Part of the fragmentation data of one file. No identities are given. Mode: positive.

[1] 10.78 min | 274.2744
strong (>30%): 274.2741
weak (<5%): 54.0095

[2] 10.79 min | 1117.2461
strong (>30%): 986.5515 921.2868 743.9648 729.9210 534.9737 239.0947 167.0556 149.0451 91.0573
medium (5-30%): 92.8786 92.0046

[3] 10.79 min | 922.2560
strong (>30%): 237.0796
medium (5-30%): 91.3746
weak (<5%): 355.0730 353.6189 304.6470 202.8494 187.3432 164.5163 118.3840 80.1348 78.2420 66.1401

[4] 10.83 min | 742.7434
strong (>30%): 546.7888 528.7813 510.7659
medium (5-30%): 512.5552 485.0896 410.4811 384.2637 251.3084 194.8229 168.1683 73.9777

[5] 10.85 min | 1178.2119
strong (>30%): 878.9674 790.8823 299.0605 239.0956 167.0561
medium (5-30%): 1122.6838 804.9346 789.8903 744.9741 670.9473 536.9700 475.0018 225.0443 149.0451

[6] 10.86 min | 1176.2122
strong (>30%): 876.9529 802.9423 788.8870 742.9699 668.9549 594.9344 534.9692 239.0948 167.0558 149.0449
medium (5-30%): 475.0017 418.9952 299.0608 221.0853

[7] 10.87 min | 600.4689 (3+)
strong (>30%): 415.2544 404.8477
medium (5-30%): 600.4724 386.8381 177.1123 133.0858
weak (<5%): 757.6061 671.7137 548.3621 502.8268 382.8642 284.8893 221.1373 164.9303

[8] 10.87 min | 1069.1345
strong (>30%): 836.3095 788.8817 719.8284 668.9557 534.9697 239.0952 212.1736 149.8748 149.0448 143.0724

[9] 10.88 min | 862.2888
strong (>30%): 237.0794
medium (5-30%): 311.0980
weak (<5%): 813.5634 778.8282 770.2574 744.6368 568.7589 216.0802

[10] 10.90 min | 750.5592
strong (>30%): 88.1122
weak (<5%): 59.0496

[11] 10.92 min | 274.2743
strong (>30%): 274.2742
weak (<5%): 227.0648 151.8907 88.0750

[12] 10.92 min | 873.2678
strong (>30%): 860.8682 750.9119 555.2120 436.5293 342.7190 213.8825

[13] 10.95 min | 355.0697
strong (>30%): 355.0700 285.0096 73.0470
medium (5-30%): 274.9007 266.9989 256.8900 103.0755 91.0575
weak (<5%): 303.0200 187.1350 104.9185 104.0789 59.0493

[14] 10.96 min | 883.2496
strong (>30%): 69.0450
weak (<5%): 690.9459 606.0482 486.0744 413.2548 394.2264 339.0568 197.7975 167.0800 74.1094 68.9694

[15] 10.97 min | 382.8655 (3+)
strong (>30%): 284.8890 266.8783 164.9301
medium (5-30%): 364.8566 360.0284 262.9069 244.8968 142.9483
weak (<5%): 382.8654 346.8450 91.3741

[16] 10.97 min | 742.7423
strong (>30%): 546.7918 528.7796 510.7658
medium (5-30%): 627.7020 426.8288 351.9308 142.9484 95.0502 75.0635 59.0496

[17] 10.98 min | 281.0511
strong (>30%): 281.0510 239.0951
medium (5-30%): 266.9997 265.0202 221.0845
weak (<5%): 151.0286 150.0270 149.0231 73.0468 64.0235

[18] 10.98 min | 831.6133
strong (>30%): 355.0701 299.0618
medium (5-30%): 429.0892 415.0371 359.0287 285.0096 281.0510 239.0950 225.0431 221.0844 167.0554 149.0450 73.0468
weak (<5%): 341.0179

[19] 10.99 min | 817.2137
strong (>30%): 634.3910 367.8773 332.0023 299.0615 78.9880 71.0505

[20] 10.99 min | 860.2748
strong (>30%): 390.8748 134.9430 127.6395 117.3457 116.1020 87.2447 82.3332

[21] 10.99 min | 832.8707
strong (>30%): 356.0706 355.0700 299.0618
medium (5-30%): 429.0888 415.0369 359.0285 300.0624 285.0097 281.0510 239.0949 225.0430 221.0845 149.0450 73.0468

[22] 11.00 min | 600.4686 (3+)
strong (>30%): 404.8482
medium (5-30%): 415.2532 386.8380 177.1122 133.0859
weak (<5%): 1605.2092 1055.0594 600.4697 378.0682 296.4433 284.8904 164.9305

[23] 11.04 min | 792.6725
strong (>30%): 493.3889
medium (5-30%): 603.5344 497.0162 464.5595 289.7126 265.2516 150.9260 127.1347 100.9749 87.0556

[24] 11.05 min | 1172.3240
strong (>30%): 811.4510 437.9877 200.3779 198.5409 116.2303 91.3741 90.0139

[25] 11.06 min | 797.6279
strong (>30%): 797.6307
medium (5-30%): 387.6882 262.3034 250.9012

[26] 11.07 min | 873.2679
strong (>30%): 442.1458 371.8621 100.0795 83.0330

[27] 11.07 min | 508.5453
strong (>30%): 508.5455
weak (<5%): 462.8550 188.7735 87.9079 77.0249

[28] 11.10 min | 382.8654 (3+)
strong (>30%): 284.8891 266.8785 164.9302
medium (5-30%): 262.9069 244.8965 142.9483
weak (<5%): 382.8664 364.8550 346.8446

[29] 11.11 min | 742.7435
strong (>30%): 546.7866 528.7761 510.7673
medium (5-30%): 697.9075 675.2838 537.6312 459.6777 426.8264 402.1543 178.9366 57.0753

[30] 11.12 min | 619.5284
strong (>30%): 619.5278
weak (<5%): 460.6683 420.9842 402.9420 297.0191 80.9141

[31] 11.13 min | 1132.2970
strong (>30%): 359.0283 356.0707 355.0704
medium (5-30%): 922.0856 918.9681 894.4742 582.3820 527.2695 429.0895 357.0687 285.0094 281.0514 223.0639 152.8833

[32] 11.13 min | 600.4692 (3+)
strong (>30%): 415.2534 404.8480
medium (5-30%): 386.8372 177.1119 133.0855
weak (<5%): 939.0441 836.9933 502.8292 406.2435 382.8657 373.1264 368.8228 284.8890 164.9305

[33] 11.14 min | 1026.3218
strong (>30%): 237.0794
medium (5-30%): 311.0972
weak (<5%): 772.5153 131.9690 93.9189

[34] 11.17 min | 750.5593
strong (>30%): 88.1122
medium (5-30%): 709.3759

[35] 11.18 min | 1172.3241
strong (>30%): 792.2932 541.0370 93.9903 87.9168

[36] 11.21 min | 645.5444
strong (>30%): 645.5439
medium (5-30%): 133.0860 89.0597
weak (<5%): 642.8662 74.9939 53.9585

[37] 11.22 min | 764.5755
strong (>30%): 102.1279
weak (<5%): 615.4114 452.5360 255.7372 134.1110 114.0697 94.0861 58.0704

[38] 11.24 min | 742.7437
strong (>30%): 546.7858 528.7805 510.7686
medium (5-30%): 320.8688 87.9099 55.8980

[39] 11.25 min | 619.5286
strong (>30%): 619.5281
medium (5-30%): 424.7236 295.6341 122.0917 97.4479 91.3750 74.3431 65.4854 61.3073

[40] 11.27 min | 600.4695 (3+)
strong (>30%): 404.8477
medium (5-30%): 415.2523 386.8369 177.1123 133.0862
weak (<5%): 1487.8168 1242.7294 936.4309 623.1747 600.4693 484.8072 390.1452 284.8900 164.9301

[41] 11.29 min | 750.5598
strong (>30%): 88.1122
weak (<5%): 709.3821 264.2717

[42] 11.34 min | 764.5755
strong (>30%): 102.1278
weak (<5%): 467.7834 187.2365 91.9929 75.8807 74.9127 59.0495

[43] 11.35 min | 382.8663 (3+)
strong (>30%): 284.8890 266.8784 164.9301
medium (5-30%): 364.8553 262.9070 244.8964 142.9480
weak (<5%): 382.8638 346.8449

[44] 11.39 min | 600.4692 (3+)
strong (>30%): 415.2550 404.8480 386.8379
medium (5-30%): 177.1120 133.0857
weak (<5%): 1416.8373 1379.2385 869.5342 600.4753 502.8247 404.9038 368.8290 284.8890 164.9298

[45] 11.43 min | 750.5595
strong (>30%): 88.1123

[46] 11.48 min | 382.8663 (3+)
strong (>30%): 284.8889 266.8783 164.9302
medium (5-30%): 364.8565 262.9069 244.8962 142.9482
weak (<5%): 382.8662 346.8457

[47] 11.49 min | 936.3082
strong (>30%): 237.0793
weak (<5%): 588.4304 542.1331 507.5956 311.0993 237.1028

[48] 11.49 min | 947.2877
strong (>30%): 634.0414 618.2015 465.8160 397.8058 246.2400 228.1057 218.2727

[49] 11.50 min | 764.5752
strong (>30%): 102.1279
medium (5-30%): 374.6748
weak (<5%): 466.8655 457.2307 131.1433 59.0494

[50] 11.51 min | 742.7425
strong (>30%): 546.7910 528.7776 510.7639
medium (5-30%): 678.4116 611.7459 412.6722 207.9122

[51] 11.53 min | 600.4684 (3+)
strong (>30%): 415.2549 404.8479 386.8366
medium (5-30%): 600.4722 133.0861
weak (<5%): 1525.3639 714.7451 502.8244 382.8687 358.4006 284.8886 177.1119

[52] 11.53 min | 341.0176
strong (>30%): 341.0169 324.9863 299.0619 91.0575 73.0470
medium (5-30%): 281.0515

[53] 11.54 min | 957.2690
strong (>30%): 69.0449
weak (<5%): 714.3831 210.4312 114.1816 87.8644 87.8027 86.6186 77.3312

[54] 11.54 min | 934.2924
strong (>30%): 735.3997 540.8452 453.3580 437.1938 220.0220 172.0136 146.0490

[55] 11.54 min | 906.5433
strong (>30%): 429.0889 359.0285 355.0700 299.0617 239.0950
medium (5-30%): 430.0894 356.0703 341.0175 285.0097 281.0509 225.0430 221.0844 149.0450 73.0468

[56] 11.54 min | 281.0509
strong (>30%): 281.0508 239.0950
medium (5-30%): 221.0841 150.0266
weak (<5%): 266.9987 265.0199 149.0447 149.0231 97.0511 95.0853

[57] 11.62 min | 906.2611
strong (>30%): 429.0891 359.0285 355.0700 299.0620 239.0951
medium (5-30%): 415.0375 341.0181 285.0092 281.0506 225.0427 221.0844 167.0558 149.0451 73.0469

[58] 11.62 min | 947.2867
strong (>30%): 895.4547 886.5050 756.5984 495.1212 410.6661 360.0993

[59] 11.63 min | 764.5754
strong (>30%): 102.1279
weak (<5%): 522.8997 369.2851 186.9228 143.1890 140.8169 114.8728 109.1235 59.0608

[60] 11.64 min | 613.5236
strong (>30%): 143.0163
medium (5-30%): 520.3787 161.0276 115.0212 89.0057 55.0182
weak (<5%): 440.0389 366.2619 310.2507 124.9709 97.1013 57.0700 54.0199 53.0411

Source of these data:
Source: Homo sapiens
Mass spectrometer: Thermo Q Exactive Orbitrap
Study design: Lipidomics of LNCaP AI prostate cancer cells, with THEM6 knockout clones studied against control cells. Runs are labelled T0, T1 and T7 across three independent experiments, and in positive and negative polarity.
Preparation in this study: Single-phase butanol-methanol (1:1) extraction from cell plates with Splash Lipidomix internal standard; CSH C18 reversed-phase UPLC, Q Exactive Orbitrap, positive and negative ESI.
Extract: butanol-methanol (1:1)
Method: positive polarity, reversed-phase C18
Material: LNCaP AI cells
Sample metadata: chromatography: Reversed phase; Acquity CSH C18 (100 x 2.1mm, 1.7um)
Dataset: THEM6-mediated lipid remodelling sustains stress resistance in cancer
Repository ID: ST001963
